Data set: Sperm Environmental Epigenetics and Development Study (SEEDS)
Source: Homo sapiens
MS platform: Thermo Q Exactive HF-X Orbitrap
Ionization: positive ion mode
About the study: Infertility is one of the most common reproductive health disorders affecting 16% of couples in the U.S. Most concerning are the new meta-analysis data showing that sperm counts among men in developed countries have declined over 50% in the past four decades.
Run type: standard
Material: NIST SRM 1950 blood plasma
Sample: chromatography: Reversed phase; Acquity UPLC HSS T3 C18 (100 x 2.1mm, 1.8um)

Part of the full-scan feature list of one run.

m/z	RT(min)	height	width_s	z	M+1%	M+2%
142.9495	13.76	2.9e5	64	-	-	-
106.9572	13.76	2.6e5	23	-	-	-
299.1617	13.79	8.5e6	5	-	-	-
316.2847	13.79	2.9e6	6	-	-	-
161.0962	13.79	1.9e6	8	-	-	-
338.0739	13.79	5.0e5	19	-	-	-
269.9854	13.81	5.1e5	132	-	-	-
111.1169	13.81	3.3e5	9	-	-	-
224.0634	13.81	2.7e5	33	-	-	-
340.3210	13.84	1.2e6	8	-	-	-
179.1065	13.84	8.0e5	6	-	-	-
139.0839	13.84	2.6e5	22	-	-	-
187.0643	13.84	2.4e5	19	-	-	-
257.1512	13.87	9.6e6	5	-	-	-
263.1617	13.87	1.1e6	5	-	-	-
173.0068	13.87	2.8e5	46	-	-	-
294.9200	13.87	2.6e5	17	-	-	-
237.1097	13.87	2.5e5	33	-	-	-
75.0999	13.87	2.3e5	9	-	-	-
141.0504	13.89	5.0e6	346	-	-	-
219.1381	13.89	1.4e6	6	-	-	-
167.0586	13.89	4.0e5	232	-	-	-
153.9772	13.89	4.0e5	217	-	-	-
190.0388	13.89	3.2e5	178	-	-	-
308.9723	13.89	2.2e5	9	-	-	-
153.0056	13.92	6.6e6	255	-	-	-
140.0764	13.92	6.1e6	385	-	-	-
156.9530	13.92	1.7e6	426	-	-	-
217.0159	13.92	1.5e6	438	-	-	-
171.0097	13.92	7.6e5	161	-	-	-
263.1980	13.92	5.2e5	20	-	-	-
141.0908	13.92	3.4e5	8	-	-	-
128.9798	13.92	2.6e5	43	-	-	-
134.0380	13.92	2.5e5	25	-	-	-
175.9769	13.92	2.3e5	29	-	-	-
219.1744	13.94	5.5e6	5	-	-	-
93.0547	13.94	1.9e6	671	-	-	-
249.0258	13.94	4.4e5	222	-	-	-
163.0280	13.94	3.3e5	70	-	-	-
119.0857	13.97	1.2e6	8	-	-	-
101.0085	13.97	4.5e5	716	-	-	-
139.0630	13.97	2.7e5	17	-	-	-
163.0392	14.00	6.0e6	5	-	-	-
181.0497	14.00	5.8e6	5	-	-	-
381.2613	14.00	5.7e6	5	-	-	-
279.1592	14.00	2.7e6	8	-	-	-
139.0701	14.00	7.1e5	22	-	-	-
279.1929	14.00	6.3e5	19	-	-	-
236.0716	14.00	3.0e5	44	-	-	-
133.9589	14.00	2.9e5	33	-	-	-
191.0007	14.00	2.9e5	6	-	-	-
265.2141	14.00	2.8e5	9	-	-	-
157.0253	14.00	2.4e5	8	-	-	-
197.1165	14.00	2.2e5	20	-	-	-
149.0233	14.02	9.4e6	5	-	-	-
335.2192	14.02	9.1e6	8	1	20	-
249.1852	14.02	5.4e6	6	-	-	-
281.1723	14.02	2.8e6	8	-	-	-
295.2269	14.02	1.5e6	8	-	-	-
277.2159	14.02	7.4e5	9	-	-	-
164.9908	14.02	5.2e5	25	-	-	-
143.0681	14.02	4.6e5	118	-	-	-
191.0857	14.05	4.0e6	5	-	-	-
141.0903	14.05	3.4e5	16	-	-	-
87.9607	14.05	2.7e5	39	-	-	-
113.0598	14.05	2.6e5	16	-	-	-
307.1879	14.08	8.9e5	8	-	-	-
284.3312	14.08	8.5e5	6	-	-	-
319.1880	14.08	6.8e5	9	-	-	-
166.9817	14.08	5.5e5	22	-	-	-
425.2876	14.08	4.9e5	12	-	-	-
141.0774	14.08	4.6e5	343	-	-	-
166.9891	14.08	3.4e5	34	-	-	-
167.1060	14.08	2.5e5	51	-	-	-
432.3111	14.10	6.4e6	5	-	-	-
307.2633	14.10	1.4e6	6	-	-	-
318.9572	14.10	3.3e5	103	-	-	-
391.2843	14.10	3.0e5	57	-	-	-
136.0736	14.10	2.4e5	42	-	-	-
223.1329	14.13	1.0e7	9	-	-	-
155.9560	14.13	6.3e5	194	-	-	-
216.9997	14.13	5.5e5	197	-	-	-
138.9902	14.13	2.2e5	12	-	-	-
337.2349	14.15	4.8e6	6	1	19	-
219.0163	14.15	1.2e6	154	-	-	-
221.1538	14.15	1.0e6	8	-	-	-
139.0699	14.15	7.4e5	25	-	-	-
279.2321	14.15	6.8e5	12	-	-	-
297.2425	14.15	5.3e5	11	-	-	-
329.0051	14.15	2.4e5	14	-	-	-
123.9784	14.15	2.3e5	31	-	-	-
365.1361	14.18	5.3e6	6	1	20	-
243.1357	14.18	3.2e6	6	-	-	-
163.0755	14.18	2.5e6	6	-	-	-
161.0963	14.18	2.2e6	6	-	-	-
289.1774	14.18	1.7e6	6	-	-	-
159.1170	14.18	1.0e6	6	-	-	-
255.1930	14.21	3.9e6	9	-	-	-
344.3160	14.21	1.0e6	5	-	-	-
367.2457	14.21	7.8e5	9	-	-	-
207.1745	14.21	5.0e5	12	-	-	-
157.0023	14.21	2.5e5	16	-	-	-
87.9716	14.21	2.2e5	22	-	-	-
357.2788	14.23	4.0e6	5	-	-	-
141.0905	14.23	3.3e5	22	-	-	-
150.1127	14.23	2.7e5	8	-	-	-
106.9572	14.23	2.6e5	17	-	-	-
337.2349	14.26	4.2e6	6	-	-	-
149.0167	14.26	4.8e5	39	-	-	-
97.1013	14.26	3.0e5	46	-	-	-
137.0963	14.26	2.5e5	30	-	-	-
100.9321	14.26	2.4e5	19	-	-	-
283.2632	14.31	8.2e6	5	-	-	-
238.0789	14.31	3.2e5	30	-	-	-
416.3161	14.34	3.4e6	5	-	-	-
291.1929	14.34	1.4e6	6	-	-	-
152.9605	14.34	3.5e5	215	-	-	-
167.1064	14.34	2.8e5	16	-	-	-
93.0700	14.34	2.8e5	19	-	-	-
291.2294	14.36	2.6e6	5	-	-	-
136.1123	14.36	3.2e5	108	-	-	-
105.0398	14.36	2.6e5	89	-	-	-
392.3524	14.39	3.2e6	6	-	-	-
205.0861	14.39	1.8e6	8	-	-	-
121.0286	14.39	1.4e6	8	-	-	-
195.0648	14.39	7.6e5	11	-	-	-
173.0068	14.39	2.5e5	46	-	-	-
145.0497	14.39	2.3e5	9	-	-	-
117.9822	14.41	1.1e6	252	-	-	-
277.2135	14.41	1.0e6	14	-	-	-
149.0158	14.41	6.1e5	22	-	-	-
213.0066	14.41	3.3e5	107	-	-	-
288.0322	14.41	3.2e5	97	-	-	-
191.9827	14.44	7.2e5	272	-	-	-
356.3523	14.46	1.1e6	9	-	-	-
199.0578	14.46	2.6e5	50	-	-	-
223.1305	14.46	2.5e5	44	-	-	-
116.9841	14.49	1.3e6	151	-	-	-
196.0139	14.49	1.1e6	209	-	-	-
309.2788	14.49	9.9e5	6	-	-	-
186.9820	14.49	8.3e5	213	-	-	-
315.1566	14.49	5.1e5	11	-	-	-
221.0117	14.49	5.0e5	171	-	-	-
140.9805	14.49	4.3e5	168	-	-	-
141.0899	14.49	3.4e5	39	-	-	-
137.0661	14.49	3.2e5	42	-	-	-
152.9855	14.49	3.1e5	38	-	-	-
167.1061	14.49	2.8e5	24	-	-	-
190.9796	14.49	2.6e5	39	-	-	-
127.0504	14.49	2.6e5	41	-	-	-
329.0051	14.49	2.6e5	10	-	-	-
124.0395	14.49	2.4e5	14	-	-	-
130.0501	14.49	2.3e5	30	-	-	-
219.1744	14.52	7.3e6	6	-	-	-
333.2035	14.52	1.9e6	8	-	-	-
161.1326	14.52	4.1e5	63	-	-	-
135.9929	14.52	4.0e5	277	-	-	-
233.0003	14.52	3.0e5	36	-	-	-
170.0965	14.52	3.0e5	121	-	-	-
305.1571	14.52	3.0e5	27	-	-	-
153.0910	14.52	2.7e5	20	-	-	-
119.9507	14.52	2.4e5	21	-	-	-
160.1334	14.52	2.3e5	11	-	-	-
185.0660	14.52	2.1e5	14	-	-	-
293.2085	14.54	4.9e6	6	1	15	-
426.3579	14.54	3.8e6	5	-	-	-
131.9616	14.54	3.4e6	368	-	-	-
281.2475	14.54	2.9e6	8	-	-	-
153.9590	14.54	1.8e6	197	-	-	-
237.1481	14.54	1.7e6	6	-	-	-
240.1672	14.54	1.7e6	6	-	-	-
285.2424	14.54	1.3e6	6	-	-	-
255.0208	14.54	7.9e5	132	-	-	-
351.0906	14.54	6.7e5	52	-	-	-
161.0242	14.54	6.5e5	157	-	-	-
256.0060	14.54	6.4e5	127	-	-	-
147.1170	14.54	3.6e5	74	-	-	-
321.2036	14.54	3.5e5	20	-	-	-
234.0550	14.54	3.4e5	231	-	-	-
157.0253	14.54	2.7e5	27	-	-	-
219.1381	14.54	2.5e5	14	-	-	-
309.2035	14.57	2.4e6	6	-	-	-
289.1773	14.57	2.2e6	6	-	-	-
232.1071	14.57	1.6e6	5	-	-	-
235.1695	14.57	6.3e5	75	-	-	-
247.9648	14.57	3.1e5	27	-	-	-
109.0762	14.57	3.1e5	115	-	-	-
188.9792	14.57	2.7e5	28	-	-	-
123.0993	14.60	9.0e5	171	-	-	-
116.9885	14.60	3.0e5	19	-	-	-
118.9438	14.60	1.9e5	9	-	-	-
372.3473	14.62	4.6e6	5	1	20	-
158.0966	14.62	2.4e5	42	-	-	-
774.3808	14.62	2.3e5	11	-	-	-
263.1992	14.65	9.6e5	11	-	-	-
139.0762	14.65	7.2e5	50	-	-	-
149.0160	14.65	5.2e5	25	-	-	-
269.2086	14.68	2.4e6	6	-	-	-
128.1072	14.68	3.3e5	42	-	-	-
126.0552	14.68	2.3e5	6	-	-	-
